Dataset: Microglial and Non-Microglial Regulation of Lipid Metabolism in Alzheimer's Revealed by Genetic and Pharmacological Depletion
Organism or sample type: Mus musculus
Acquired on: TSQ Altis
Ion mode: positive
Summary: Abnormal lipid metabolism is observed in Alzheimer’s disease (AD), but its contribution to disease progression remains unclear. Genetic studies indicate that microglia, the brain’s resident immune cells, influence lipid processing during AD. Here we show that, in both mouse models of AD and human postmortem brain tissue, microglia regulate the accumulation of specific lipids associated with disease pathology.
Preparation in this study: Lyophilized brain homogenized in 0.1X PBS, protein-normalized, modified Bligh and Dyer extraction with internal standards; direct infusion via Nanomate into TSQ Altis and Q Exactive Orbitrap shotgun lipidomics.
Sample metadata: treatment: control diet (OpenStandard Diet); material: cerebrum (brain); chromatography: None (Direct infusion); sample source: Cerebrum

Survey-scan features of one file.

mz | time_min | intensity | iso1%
924.2 | 0.08 | 1.9e5 | -
993.1 | 0.10 | 1.9e5 | -
878.9 | 0.13 | 2.1e5 | -
655.7 | 0.15 | 1.9e5 | -
861.0 | 0.15 | 1.8e5 | -
711.9 | 0.15 | 1.8e5 | -
966.2 | 0.18 | 1.8e5 | -
622.7 | 0.18 | 1.5e5 | -
987.4 | 0.23 | 2.0e5 | -
663.9 | 0.23 | 1.9e5 | -
564.6 | 0.23 | 1.5e5 | -
727.9 | 0.23 | 1.5e5 | -
918.0 | 0.27 | 2.0e5 | -
665.2 | 0.28 | 2.1e5 | -
857.0 | 0.28 | 2.0e5 | -
873.2 | 0.30 | 1.9e5 | -
552.2 | 0.30 | 1.9e5 | -
624.7 | 0.32 | 2.1e5 | -
990.1 | 0.32 | 1.5e5 | -
865.2 | 0.33 | 1.9e5 | -
588.9 | 0.33 | 1.7e5 | -
947.2 | 0.35 | 2.2e5 | -
922.5 | 0.35 | 2.1e5 | -
925.1 | 0.35 | 1.9e5 | -
894.0 | 0.37 | 2.1e5 | -
950.7 | 0.37 | 2.0e5 | -
992.3 | 0.38 | 2.0e5 | -
935.3 | 0.38 | 2.0e5 | -
901.2 | 0.38 | 1.5e5 | -
920.4 | 0.40 | 2.1e5 | -
965.3 | 0.40 | 2.1e5 | -
553.7 | 0.40 | 2.1e5 | -
950.1 | 0.40 | 1.9e5 | -
564.4 | 0.40 | 1.6e5 | -
951.3 | 0.42 | 2.0e5 | -
984.1 | 0.42 | 1.9e5 | -
664.3 | 0.42 | 1.9e5 | -
608.6 | 0.42 | 1.8e5 | -
881.1 | 0.43 | 1.8e5 | -
852.1 | 0.43 | 1.7e5 | -
